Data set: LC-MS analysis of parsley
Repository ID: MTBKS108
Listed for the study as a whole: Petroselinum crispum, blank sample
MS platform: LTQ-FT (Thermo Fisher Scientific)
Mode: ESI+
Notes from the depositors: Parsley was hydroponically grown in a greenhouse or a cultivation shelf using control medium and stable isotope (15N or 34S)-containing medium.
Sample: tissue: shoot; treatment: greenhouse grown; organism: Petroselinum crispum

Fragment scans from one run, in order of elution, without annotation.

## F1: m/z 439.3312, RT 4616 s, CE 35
strong (>30%): 220.1605 421.2900
medium (5-30%): 191.1221 295.0126 297.3156 337.2172 351.2553 379.2454 393.1262 403.0566 422.3275
weak (<5%): 185.0541 247.1006 281.2974 287.1130 309.2644 316.9060 323.1986 367.0960 380.9803 411.1761 429.8524

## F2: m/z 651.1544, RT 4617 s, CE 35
strong (>30%): 271.0217 519.0919
medium (5-30%): 433.1210
weak (<5%): 403.1535 475.1268 501.1866 565.1477

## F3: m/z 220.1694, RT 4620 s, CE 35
strong (>30%): 121.9566
medium (5-30%): 105.0216

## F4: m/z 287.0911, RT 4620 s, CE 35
strong (>30%): 202.9511
weak (<5%): 200.9663

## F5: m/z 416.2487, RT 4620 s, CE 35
strong (>30%): 380.9594
medium (5-30%): 309.0291 338.7945 380.2130 397.2929
weak (<5%): 250.9970 379.3046 399.3693 407.1739

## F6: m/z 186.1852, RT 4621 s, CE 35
strong (>30%): 115.9762
medium (5-30%): 87.9544
weak (<5%): 70.9975 73.9701 98.8870 143.9835

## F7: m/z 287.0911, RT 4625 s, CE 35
strong (>30%): 203.0005
weak (<5%): 201.0029 202.0227

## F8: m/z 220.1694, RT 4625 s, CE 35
strong (>30%): 121.9585
medium (5-30%): 104.9277

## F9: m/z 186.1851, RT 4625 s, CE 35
strong (>30%): 115.9735
medium (5-30%): 87.9388 144.0771
weak (<5%): 70.9089 73.8736

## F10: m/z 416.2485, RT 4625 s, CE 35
strong (>30%): 380.9385 398.2596
medium (5-30%): 297.3569 380.2654 398.9026
weak (<5%): 151.9492 178.1716 251.0151 254.1160 284.0697 309.2231 323.1285 339.0889 351.1425 382.7063 393.3390

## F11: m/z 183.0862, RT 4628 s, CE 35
strong (>30%): 146.9634 164.9108
medium (5-30%): 129.0019
weak (<5%): 68.8784 98.9964 111.0193 141.9789

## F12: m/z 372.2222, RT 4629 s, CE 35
strong (>30%): 283.3041 354.3427
medium (5-30%): 355.2496
weak (<5%): 161.0140 186.0729 241.2236 309.0838 327.2135 336.0049 341.2883 344.3536

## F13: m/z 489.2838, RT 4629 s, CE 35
strong (>30%): 325.2370 471.3406
medium (5-30%): 146.9609 215.2357 221.0830 233.2477 251.2523 269.1098 289.2790 307.3470
weak (<5%): 172.9813 235.1833 453.3857

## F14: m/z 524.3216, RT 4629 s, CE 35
strong (>30%): 465.9642 488.7903 489.5804 506.9723
medium (5-30%): 166.9519 185.1954 216.9087 252.2865 310.3763 320.0875 325.2349 334.1751 340.1968 352.0697 438.0320 464.4995 467.3953 468.1337 478.2977 486.2697 493.5314 506.0215

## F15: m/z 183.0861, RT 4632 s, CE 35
strong (>30%): 146.9541 164.9608
medium (5-30%): 128.9222
weak (<5%): 68.9423 99.0416 110.9445 141.8525

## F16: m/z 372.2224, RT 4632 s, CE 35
strong (>30%): 283.2139 354.3449
medium (5-30%): 156.1049 284.0747 312.1437 328.1617 336.1418 355.2020
weak (<5%): 205.9262 216.1951 219.9472 269.0194 287.2363 290.2177 309.1516 310.2902 330.1185 334.0133 337.0962 340.0695 341.1955 363.2797

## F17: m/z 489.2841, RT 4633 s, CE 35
strong (>30%): 325.2068 471.2539
medium (5-30%): 147.0315 215.1561 221.0497 233.0938 251.1030 269.0504 289.3236 307.2042
weak (<5%): 187.1277 235.2090 271.0445 443.3291 453.2321

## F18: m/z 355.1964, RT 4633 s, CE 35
strong (>30%): 337.2209
medium (5-30%): 266.9800 309.1223 313.3614 314.2865 326.2703 327.3030 330.9458 336.1877
weak (<5%): 196.8966 242.9763 249.0961 295.2811 297.1401 311.1834 319.3064

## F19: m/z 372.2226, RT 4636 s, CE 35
strong (>30%): 283.3223 354.2696
medium (5-30%): 310.3155 326.6644 355.3244
weak (<5%): 164.1818 166.1786 218.0240 251.1172 261.1797 281.9542 284.1474 287.2361 311.7421 337.2179 341.3456 357.9868

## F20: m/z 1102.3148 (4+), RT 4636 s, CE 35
strong (>30%): 992.1027 1027.8625 1028.5165 1059.8997 1064.6821 1069.3107 1219.1029 1370.4459 1413.6823 1990.5321
medium (5-30%): 1033.1899 1070.6870 1151.1555 1177.7488 1235.1545 1376.3663 1392.9039 1425.1573 1536.6089 1678.4340 1734.8768 1851.9084

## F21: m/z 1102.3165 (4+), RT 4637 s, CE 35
strong (>30%): 1064.9343 1069.3064 1177.8162 1376.2755 1734.8871
medium (5-30%): 938.3500 1028.6785 1066.2881 1121.4417 1151.3833 1235.0342 1268.0789 1311.9082 1327.4547 1357.1293 1370.9672 1413.7642 1425.3319 1593.6191 1678.3326 1808.6315 1852.1594

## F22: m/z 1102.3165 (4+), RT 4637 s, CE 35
strong (>30%): 703.4366 940.6447 1513.7069 1628.4468
medium (5-30%): 854.8765 884.2788 922.5336 971.2000 972.4390 1064.2271 1083.8225 1103.8522 1328.5760 1593.1722 1692.1921

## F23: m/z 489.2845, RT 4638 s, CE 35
strong (>30%): 325.2137 471.3319
medium (5-30%): 146.9564 215.1749 221.0643 233.1922 251.1055 289.3382 307.2912
weak (<5%): 164.9876 187.1626 235.1866 269.1637 271.2830 453.3511

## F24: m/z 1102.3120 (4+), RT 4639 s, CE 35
strong (>30%): 1032.3662 1064.9722 1069.1793 1150.6777 1177.7675 1200.1982 1234.9554 1357.1840 1370.7504 1376.4535 1425.5349 1593.6459 1628.4725 1734.9347
medium (5-30%): 659.4622 806.2679 1053.5399 1120.9620 1151.3405 1300.5973 1377.7412 1990.5382

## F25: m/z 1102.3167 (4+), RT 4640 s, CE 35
strong (>30%): 843.2406 907.8108 922.8180 940.8911 1030.1008 1267.6260 1720.7133
medium (5-30%): 649.5550

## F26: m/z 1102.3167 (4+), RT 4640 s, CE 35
strong (>30%): 1032.6898 1064.7916 1069.2887 1177.9495 1268.0171 1376.5238 1413.8046 1425.7960 1593.4796
medium (5-30%): 938.3114 1028.3030 1065.6013 1080.2695 1151.3127 1206.0038 1266.9507 1300.7227 1357.7001 1442.5839 1498.9839 1678.5486 1808.3622

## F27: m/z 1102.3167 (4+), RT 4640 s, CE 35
strong (>30%): 1032.6243 1065.2726 1069.5718 1376.4894 1425.5493
medium (5-30%): 1028.0857 1064.3663 1121.3167 1150.9868 1151.7219 1157.3081 1200.5497 1229.3340 1235.3680 1268.2822 1328.0103 1357.5424 1367.1477 1370.8424 1413.9664 1735.4684 1808.7169

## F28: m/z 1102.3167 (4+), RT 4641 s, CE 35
strong (>30%): 1028.5999 1065.3064 1069.7936 1178.0806 1268.2986 1328.5587 1371.0405 1376.7118 1377.4006 1425.8046
medium (5-30%): 1066.4651 1200.8435 1300.9594 1313.0133 1393.0902 1414.2616 1419.8044 1628.8508 1679.2167 1679.8961 1735.4933 1808.9749

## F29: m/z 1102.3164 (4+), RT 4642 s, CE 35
strong (>30%): 1028.0184 1029.1299 1064.7190 1069.3000 1177.7490 1268.0126 1301.1565 1311.7283 1321.3513 1335.2377 1370.1945 1375.7357 1376.4523 1669.8517 1734.5925 1991.3182
medium (5-30%): 455.3287 940.5928 1151.4763 1413.8042 1425.3302 1678.4182

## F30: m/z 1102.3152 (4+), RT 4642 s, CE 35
strong (>30%): 1064.8906 1069.3601 1150.9727 1157.0465 1177.6631 1267.8285 1312.2462 1327.6576 1376.4623 1425.5690
medium (5-30%): 960.4601 1019.2112 1028.1423 1080.4985 1121.5781 1228.8904 1357.4047 1370.3441 1628.9830 1678.9739 1852.6368 1990.6102

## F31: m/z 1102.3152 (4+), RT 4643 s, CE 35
strong (>30%): 802.6287 906.5980 954.1715 992.7577 1004.0818 1487.0247
medium (5-30%): 940.4670

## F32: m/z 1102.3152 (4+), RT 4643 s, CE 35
strong (>30%): 1065.0963 1069.5029 1376.6373 1425.4968 1426.1217 1735.3074 1808.6946
medium (5-30%): 1028.3190 1032.9281 1066.3542 1070.3160 1150.4341 1151.2567 1177.8708 1268.0221 1300.7683 1327.1880 1371.0885 1377.4324 1413.7760 1414.5302 1678.8712

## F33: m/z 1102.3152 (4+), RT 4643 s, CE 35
strong (>30%): 1065.4006 1069.7910 1157.4374 1178.2639 1376.9537 1425.9816
medium (5-30%): 1028.5308 1033.0332 1151.6179 1200.6348 1229.6895 1268.2786 1357.5386 1367.4137 1377.9852 1413.9635 1414.6584 1593.8026 1629.5472 1735.4065 1808.3025 1809.1364

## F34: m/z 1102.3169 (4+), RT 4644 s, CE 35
strong (>30%): 1065.0347 1069.4576 1376.9758
medium (5-30%): 1008.4688 1028.6321 1032.8218 1033.8450 1157.0529 1177.9689 1200.4937 1235.0322 1300.5897 1301.3760 1312.4420 1327.6230 1357.3114 1370.8944 1376.2393 1414.2947 1425.4069 1628.9774 1808.9259

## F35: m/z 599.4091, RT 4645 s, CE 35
strong (>30%): 221.1288 391.3247 507.3216 581.3678
medium (5-30%): 183.1811 203.1779 207.1744 209.1440 211.1291 247.0959 299.2314 347.3601 365.2985 373.3843 419.3216 427.2925 441.3127 525.3403 563.5304
weak (<5%): 287.3236 401.2623 543.3884

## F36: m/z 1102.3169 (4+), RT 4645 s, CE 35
strong (>30%): 1028.4396 1065.2871 1069.5526 1268.5527 1376.7786 1425.7633 1735.4469
medium (5-30%): 1021.5287 1032.8000 1033.7061 1121.4634 1219.6409 1229.5409 1312.7040 1327.6984 1371.1359 1377.6260 1426.5261 1629.2413 1678.9563 1808.7996 1991.9163

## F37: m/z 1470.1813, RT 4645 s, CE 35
strong (>30%): 1366.7198 1376.4150 1425.0051 1425.6052
medium (5-30%): 640.8710 791.4349 994.4296 1144.5786 1159.0081 1357.0632 1369.8848 1409.7478 1413.4098 1414.5206 1419.6697 1426.4156 1427.6588 1448.6510
weak (<5%): 772.3384 884.4574 1055.4222 1154.7690

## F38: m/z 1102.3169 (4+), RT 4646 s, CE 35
strong (>30%): 663.3992 777.5076 790.2310 791.6857 939.5983 940.8624 954.6635 971.1327 1009.4789 1067.7478 1079.7905

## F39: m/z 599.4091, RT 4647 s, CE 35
strong (>30%): 221.1123 391.2358 507.3157 581.4556
medium (5-30%): 203.1196 207.1120 211.1613 247.2199 281.1982 299.1604 311.2922 365.3424 373.2853 419.3071 427.2620 441.3994 525.4593 563.4243
weak (<5%): 183.0235 209.1513 327.3186 543.3956

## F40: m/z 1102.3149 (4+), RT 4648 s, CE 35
strong (>30%): 1084.2114 1173.3226 1242.4076
medium (5-30%): 723.2659 1085.2710

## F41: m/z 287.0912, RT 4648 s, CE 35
strong (>30%): 202.9417
weak (<5%): 201.0205

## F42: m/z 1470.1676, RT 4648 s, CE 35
strong (>30%): 1376.2849 1413.5118 1425.2357
medium (5-30%): 938.1351 1018.6801 1050.9928 1301.6410 1334.6724 1366.9680 1379.6649 1414.2609 1416.3066 1448.6006
weak (<5%): 425.1578 624.1051 641.1697 704.3717 1114.5745 1300.5955 1317.8628 1370.2499 1396.5945

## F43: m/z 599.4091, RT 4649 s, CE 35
strong (>30%): 221.1056 222.0966 392.3187 508.4211 582.3256
medium (5-30%): 203.1384 204.0925 211.1798 247.1248 248.2557 299.1237 300.2999 365.4110 366.3601 391.2578 419.8416 427.5087 428.3094 506.7365 507.4617 526.3432 564.5262

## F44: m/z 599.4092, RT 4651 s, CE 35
strong (>30%): 221.1231 391.3821 507.4014 581.4276
medium (5-30%): 203.0751 207.1853 247.2433 299.2327 365.3256 373.2944 419.4294 427.3051 441.3901 453.3310 525.3256 543.3949 563.4662
weak (<5%): 211.2214 235.1364 281.3348 301.1343 401.4857

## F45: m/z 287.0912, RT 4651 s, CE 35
strong (>30%): 202.9911
weak (<5%): 200.9778 202.1761

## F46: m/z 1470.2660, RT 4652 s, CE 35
strong (>30%): 1376.1812 1425.2870
medium (5-30%): 806.1937 1226.6918 1300.5330 1366.7598 1376.8899 1413.6727 1416.4221 1419.5057 1426.1005
weak (<5%): 659.3324 968.8523 1154.1742 1221.4402 1244.6987 1301.2898 1302.4226 1377.5403 1411.6018 1428.6637 1448.4219

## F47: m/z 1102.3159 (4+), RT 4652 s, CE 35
strong (>30%): 435.5325 453.0074 721.5579 811.1390 855.5988 876.9866 919.4117 939.2104 941.3878 949.2628 970.6300 1013.7106 1028.5013 1048.8010 1084.5171
medium (5-30%): 351.3493 615.3967 703.1149 724.3897 726.7350

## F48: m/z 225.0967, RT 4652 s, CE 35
strong (>30%): 183.9313 189.0851 206.9927
medium (5-30%): 147.0883 165.0416 169.1589 179.0552 182.9506 197.0941 208.0997 209.0259
weak (<5%): 104.8780 110.9460 122.9211 133.1731 137.0445 154.8603 163.0383 167.1193

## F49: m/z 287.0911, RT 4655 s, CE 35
strong (>30%): 202.9392
weak (<5%): 200.9924

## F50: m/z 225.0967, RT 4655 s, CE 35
strong (>30%): 189.0999 206.9728
medium (5-30%): 123.0303 146.9114 164.9256 167.0463 169.0973 179.0771 183.0282 183.9769 197.1820 208.0841 209.0724
weak (<5%): 80.9138 100.1288 104.9876 154.9722 160.9392 165.9942 201.9452 204.1287 210.1928

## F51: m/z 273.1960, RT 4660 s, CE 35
strong (>30%): 144.0162 160.8996 256.1018

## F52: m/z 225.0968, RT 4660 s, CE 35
strong (>30%): 189.0288 207.0961
medium (5-30%): 104.9561 147.0367 165.1895 169.0066 179.0813 182.9871 183.8776 197.1635 208.1154 209.1085
weak (<5%): 97.8582 100.0963 119.1124 124.9803 141.1082 151.1391 166.0396 167.0664 193.1404 203.9492

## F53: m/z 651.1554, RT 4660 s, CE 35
strong (>30%): 271.1456 519.1363
medium (5-30%): 565.0626
weak (<5%): 403.2657 433.1556 475.2636

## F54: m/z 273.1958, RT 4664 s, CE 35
strong (>30%): 144.0153 160.9489 256.1566

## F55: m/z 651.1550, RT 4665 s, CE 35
strong (>30%): 271.0423 519.1082
weak (<5%): 403.0645 433.0987 475.0604 565.1705 632.8192

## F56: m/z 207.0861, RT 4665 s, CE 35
strong (>30%): 151.0632 188.9892
medium (5-30%): 68.9306 82.9759 89.0008 110.9886 128.9226 133.0436 145.0685 146.8901 161.0296 163.1570 176.0689 177.0234 179.0692 192.1320
weak (<5%): 84.9487 98.8720 119.0091 148.9929 165.0567 175.0378

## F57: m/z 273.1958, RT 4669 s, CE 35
strong (>30%): 144.0023 160.9150 256.1469

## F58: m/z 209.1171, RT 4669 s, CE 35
strong (>30%): 168.0170 194.0284
medium (5-30%): 177.0369 181.1177

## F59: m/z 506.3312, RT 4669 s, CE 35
strong (>30%): 301.1878 302.1338 327.0488 343.2721 471.3113 488.5033 496.8785
medium (5-30%): 151.1155 179.1372 184.0511 205.0600 296.2928 297.7714 370.3917 408.3734 444.3911 446.3483 449.3267 470.3907 483.3262 487.6840 489.4333

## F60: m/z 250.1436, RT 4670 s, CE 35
strong (>30%): 204.1579 232.2087
medium (5-30%): 84.0328 116.0227 136.0054 162.0131 166.1154 172.1304 173.9598 175.0286 175.9032 190.0015 193.9643 202.2130 208.2208 208.9342 217.1893 220.1430 229.1434 234.1507 235.1987 242.0557

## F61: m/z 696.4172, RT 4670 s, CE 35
strong (>30%): 355.1073 678.0187
medium (5-30%): 263.1915 309.2369 322.0070 396.1992 401.4437 436.3946 441.1550 481.2980 488.4099 493.2797 504.5212 516.7894 517.5030 524.2759 534.8517 587.9908 597.4023 635.3572 650.0045 678.8671

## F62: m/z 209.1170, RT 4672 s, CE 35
strong (>30%): 168.0100 194.0252
medium (5-30%): 177.0428 181.0586

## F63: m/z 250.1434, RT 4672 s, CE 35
strong (>30%): 232.1739
medium (5-30%): 97.0501 108.0490 115.8949 162.0055 173.1323 174.0159 176.1614 189.9836 204.1898 206.2062 207.2580 208.2247 219.2484 222.2738 242.2506 246.0097
weak (<5%): 146.1703 149.0205 164.8732 182.0850 191.1706
